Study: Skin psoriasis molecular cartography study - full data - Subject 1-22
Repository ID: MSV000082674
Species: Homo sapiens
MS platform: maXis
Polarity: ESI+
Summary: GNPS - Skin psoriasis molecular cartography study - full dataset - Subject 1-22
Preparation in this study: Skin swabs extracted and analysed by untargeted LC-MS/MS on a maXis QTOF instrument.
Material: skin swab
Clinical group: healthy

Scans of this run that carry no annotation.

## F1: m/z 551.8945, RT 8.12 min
peaks = [(126.083, 61), (133.087, 60), (165.088, 54), (177.114, 100), (178.121, 56), (219.125, 46), (221.141, 44), (229.930, 47), (231.189, 46), (235.127, 50), (364.764, 45), (395.266, 59), (413.362, 47), (415.265, 51), (429.386, 46), (463.254, 50), (485.334, 51), (486.348, 51), (494.353, 72), (525.295, 45), (543.383, 89), (550.370, 66)]

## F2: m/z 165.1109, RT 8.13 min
peaks = [(107.060, 22), (120.079, 17), (124.092, 73), (165.114, 100)]

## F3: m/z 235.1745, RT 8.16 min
peaks = [(86.096, 100), (161.084, 25), (191.097, 49), (233.197, 45)]

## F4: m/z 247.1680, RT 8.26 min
peaks = [(124.087, 100), (125.090, 14), (165.111, 15), (170.109, 10), (205.137, 8), (206.134, 11), (247.168, 58)]

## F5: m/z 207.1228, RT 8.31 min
peaks = [(104.046, 25), (148.086, 18), (165.074, 20), (165.112, 100), (166.101, 28), (166.121, 46), (167.092, 17), (207.125, 52)]

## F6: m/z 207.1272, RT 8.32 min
peaks = [(146.057, 10), (148.082, 8), (165.114, 80), (166.097, 19), (207.123, 100)]

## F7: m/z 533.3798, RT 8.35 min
peaks = [(93.061, 8), (170.054, 8), (172.063, 7), (211.111, 9), (229.186, 9), (235.135, 7), (249.107, 6), (269.009, 6), (279.162, 8), (299.037, 6), (317.174, 8), (319.282, 6), (336.825, 6), (363.787, 7), (366.788, 5), (374.210, 2), (407.220, 2), (408.305, 4), (488.382, 3), (511.013, 2), (531.359, 8), (533.381, 100)]

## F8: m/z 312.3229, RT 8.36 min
peaks = [(149.036, 2), (149.131, 3), (168.035, 11), (169.039, 6), (191.954, 6), (230.139, 7), (241.192, 8), (269.155, 7), (312.326, 100)]

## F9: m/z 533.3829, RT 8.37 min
peaks = [(107.069, 10), (117.094, 15), (165.163, 7), (193.118, 5), (223.121, 8), (246.160, 14), (257.167, 7), (265.253, 9), (267.119, 10), (279.157, 6), (283.158, 7), (308.025, 3), (342.776, 9), (416.332, 4), (432.310, 5), (474.406, 11), (507.822, 9), (514.347, 5), (531.275, 9), (531.404, 5), (533.380, 100)]

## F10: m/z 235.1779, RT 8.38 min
peaks = [(86.097, 100), (189.151, 16), (191.015, 18), (194.104, 32)]

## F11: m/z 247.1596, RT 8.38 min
peaks = [(124.085, 100), (125.088, 22)]

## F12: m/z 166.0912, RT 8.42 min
peaks = [(124.088, 100), (125.076, 35), (125.088, 25), (148.084, 34), (151.018, 34), (152.057, 34)]

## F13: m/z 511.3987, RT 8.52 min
peaks = [(109.100, 5), (211.170, 8), (212.045, 10), (216.926, 7), (221.146, 5), (239.158, 11), (254.103, 7), (268.819, 8), (274.105, 6), (305.940, 10), (323.119, 8), (337.173, 8), (364.182, 13), (383.198, 9), (387.199, 9), (441.310, 11), (455.373, 6), (493.210, 7), (509.234, 11), (511.398, 100)]

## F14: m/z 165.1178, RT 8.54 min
peaks = [(124.088, 100), (125.071, 12), (148.088, 12)]

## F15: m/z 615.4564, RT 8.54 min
peaks = [(97.109, 34), (101.097, 31), (117.091, 36), (121.100, 27), (125.094, 29), (127.074, 23), (173.157, 50), (205.103, 34), (259.083, 30), (297.236, 24), (355.339, 52), (381.349, 30), (411.350, 38), (427.351, 37), (477.367, 25), (579.457, 28), (597.454, 100), (597.548, 26), (598.434, 34), (613.414, 36), (613.469, 35), (613.897, 39)]

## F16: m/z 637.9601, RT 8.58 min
peaks = [(109.066, 13), (115.111, 85), (117.091, 29), (133.086, 13), (167.094, 16), (173.155, 100), (174.158, 14), (191.174, 12), (214.155, 23), (231.195, 38), (233.177, 15), (243.175, 21), (272.200, 18), (280.300, 11), (291.216, 16), (333.157, 11), (347.283, 21), (371.232, 19), (411.367, 16), (413.372, 19), (635.451, 21), (635.485, 21)]

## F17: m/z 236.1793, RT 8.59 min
peaks = [(86.095, 21), (111.120, 32), (236.183, 100)]

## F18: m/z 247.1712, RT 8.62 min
peaks = [(85.078, 18), (124.086, 100), (125.083, 21), (165.110, 22), (187.115, 13), (202.020, 18), (206.139, 21)]

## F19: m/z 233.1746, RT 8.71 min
peaks = [(134.072, 40), (201.071, 100)]

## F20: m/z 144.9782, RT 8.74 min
peaks = [(104.046, 34), (117.974, 13), (121.966, 87), (122.976, 10), (128.070, 8), (131.959, 7), (144.981, 100)]

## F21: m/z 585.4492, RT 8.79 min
peaks = [(189.113, 3), (217.112, 3), (233.173, 5), (239.088, 3), (255.179, 4), (269.138, 4), (277.206, 4), (299.281, 2), (301.170, 4), (333.989, 2), (397.339, 9), (398.346, 12), (398.412, 4), (411.362, 100), (412.324, 4), (412.363, 29), (412.747, 2), (413.375, 6), (414.363, 4), (427.366, 3), (438.735, 4), (583.444, 3)]

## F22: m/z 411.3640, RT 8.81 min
peaks = [(137.135, 11), (191.072, 9), (213.165, 14), (250.048, 9), (254.067, 10), (267.270, 10), (301.163, 12), (305.955, 8), (326.303, 12), (354.151, 6), (393.356, 13), (409.211, 15), (409.297, 9), (411.368, 100)]

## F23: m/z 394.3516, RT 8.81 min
peaks = [(93.072, 100), (117.087, 27), (133.104, 52), (175.129, 68), (183.109, 37), (190.903, 37), (235.167, 32), (247.246, 44), (248.090, 31), (323.252, 57), (346.984, 13), (392.220, 72)]

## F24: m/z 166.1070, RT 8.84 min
peaks = [(85.042, 16), (107.061, 12), (124.089, 100), (125.091, 25)]

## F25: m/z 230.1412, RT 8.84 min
peaks = [(148.095, 11), (149.094, 11), (190.904, 19), (198.144, 13), (230.139, 100)]

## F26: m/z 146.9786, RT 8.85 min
peaks = [(104.045, 42), (105.043, 8), (106.049, 13), (121.963, 10), (123.965, 98), (124.969, 7), (130.025, 35), (146.978, 100)]

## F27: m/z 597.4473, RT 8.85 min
peaks = [(123.097, 14), (173.097, 8), (209.084, 11), (259.048, 8), (295.109, 5), (313.214, 8), (375.213, 6), (411.358, 100), (412.368, 30), (412.699, 3), (413.356, 18), (431.194, 6), (435.356, 5), (446.273, 7), (594.484, 6), (595.363, 2)]

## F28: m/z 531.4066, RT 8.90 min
peaks = [(97.100, 43), (105.003, 70), (111.114, 26), (123.009, 33), (153.004, 26), (159.999, 19), (169.191, 14), (197.077, 22), (211.125, 19), (241.219, 28), (245.030, 24), (245.071, 30), (255.162, 21), (273.186, 23), (291.201, 80), (292.201, 15), (345.215, 39), (363.221, 18), (377.186, 17), (513.400, 21), (517.477, 18), (531.412, 100)]

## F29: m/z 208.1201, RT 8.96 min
peaks = [(150.064, 36), (165.113, 100), (166.103, 29), (167.071, 29), (167.097, 34), (168.076, 31)]

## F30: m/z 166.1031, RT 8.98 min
peaks = [(123.069, 12), (124.087, 100)]

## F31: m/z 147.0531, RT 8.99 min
peaks = [(87.023, 25), (103.052, 17), (104.046, 68), (105.956, 17), (121.968, 7), (122.972, 10), (123.966, 100), (126.038, 3), (130.027, 29), (147.053, 36)]

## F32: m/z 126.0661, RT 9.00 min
peaks = [(86.064, 9), (126.068, 100)]

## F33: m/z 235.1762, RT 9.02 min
peaks = [(86.097, 100), (176.120, 32), (177.011, 25), (191.013, 19)]

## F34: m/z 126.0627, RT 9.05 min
peaks = [(124.083, 3), (126.066, 100)]

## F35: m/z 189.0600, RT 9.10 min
peaks = [(148.007, 49), (170.118, 100), (173.027, 43)]

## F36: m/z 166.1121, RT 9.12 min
peaks = [(123.094, 16), (124.086, 100), (150.063, 6)]

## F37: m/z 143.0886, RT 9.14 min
peaks = [(101.071, 65), (102.087, 48), (121.965, 100)]

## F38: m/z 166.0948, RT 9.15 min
peaks = [(124.087, 16), (125.066, 3), (150.017, 3), (166.098, 100)]

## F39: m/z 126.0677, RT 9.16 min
peaks = [(125.085, 100), (126.028, 40), (126.065, 73), (126.083, 37)]

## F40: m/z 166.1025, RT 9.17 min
peaks = [(85.039, 10), (108.998, 7), (124.088, 100), (125.069, 7)]

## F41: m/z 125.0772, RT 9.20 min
peaks = [(124.087, 100), (125.028, 2), (125.084, 20)]

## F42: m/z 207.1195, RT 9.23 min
peaks = [(104.041, 5), (124.089, 5), (148.050, 4), (150.066, 7), (165.072, 7), (165.115, 27), (166.096, 25), (190.091, 5), (190.896, 3), (207.122, 100)]

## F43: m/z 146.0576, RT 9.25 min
peaks = [(103.052, 22), (103.952, 7), (104.046, 70), (121.966, 100), (122.973, 6), (123.963, 47), (129.030, 13), (130.022, 11), (131.959, 26), (133.960, 5)]

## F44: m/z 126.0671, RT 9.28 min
peaks = [(110.056, 6), (126.065, 100)]

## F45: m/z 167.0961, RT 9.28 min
peaks = [(124.084, 100), (125.090, 37), (151.010, 63), (152.002, 10)]

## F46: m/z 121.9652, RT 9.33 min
peaks = [(121.968, 39), (122.067, 24), (122.096, 100)]

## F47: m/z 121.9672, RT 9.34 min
peaks = [(121.968, 58), (122.053, 18), (122.097, 100)]

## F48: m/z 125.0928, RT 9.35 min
peaks = [(123.975, 1), (124.087, 100), (125.086, 17)]

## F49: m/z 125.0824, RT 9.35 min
peaks = [(107.066, 100)]

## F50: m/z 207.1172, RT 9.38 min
peaks = [(147.052, 10), (165.117, 100), (166.103, 24), (167.057, 19), (190.097, 22)]

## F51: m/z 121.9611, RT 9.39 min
peaks = [(121.038, 17), (121.963, 100), (122.097, 86)]

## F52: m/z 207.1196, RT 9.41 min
peaks = [(124.083, 11), (164.125, 12), (165.111, 41), (166.104, 26), (167.979, 3), (176.110, 8), (207.123, 100)]

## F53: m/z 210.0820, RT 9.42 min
peaks = [(150.067, 24), (151.016, 21), (152.003, 26), (153.182, 3), (168.075, 100), (191.132, 13), (210.080, 17)]

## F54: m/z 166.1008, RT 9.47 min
peaks = [(85.041, 2), (124.088, 16), (125.084, 14), (166.097, 100)]

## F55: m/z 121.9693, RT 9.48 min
peaks = [(121.072, 32), (121.963, 32), (122.067, 72), (122.095, 100)]

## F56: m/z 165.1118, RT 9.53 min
peaks = [(124.088, 44), (125.088, 11), (165.113, 100)]

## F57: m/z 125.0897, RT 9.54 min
peaks = [(110.955, 3), (125.087, 100)]

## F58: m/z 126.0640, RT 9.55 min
peaks = [(108.068, 7), (116.967, 6), (126.068, 100)]

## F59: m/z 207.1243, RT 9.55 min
peaks = [(124.092, 4), (148.092, 10), (165.071, 11), (165.092, 13), (165.117, 33), (166.099, 28), (170.028, 12), (207.126, 100)]

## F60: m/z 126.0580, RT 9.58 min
peaks = [(125.084, 51), (126.020, 5), (126.068, 100), (126.108, 17)]

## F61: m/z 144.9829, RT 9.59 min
peaks = [(103.955, 13), (104.050, 11), (121.965, 100), (131.958, 7), (144.981, 97)]

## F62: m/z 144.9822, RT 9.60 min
peaks = [(102.078, 8), (104.046, 7), (121.965, 91), (122.970, 5), (131.960, 7), (144.981, 100)]

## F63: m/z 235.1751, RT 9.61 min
peaks = [(86.097, 44), (107.976, 32), (147.019, 45), (191.018, 100)]
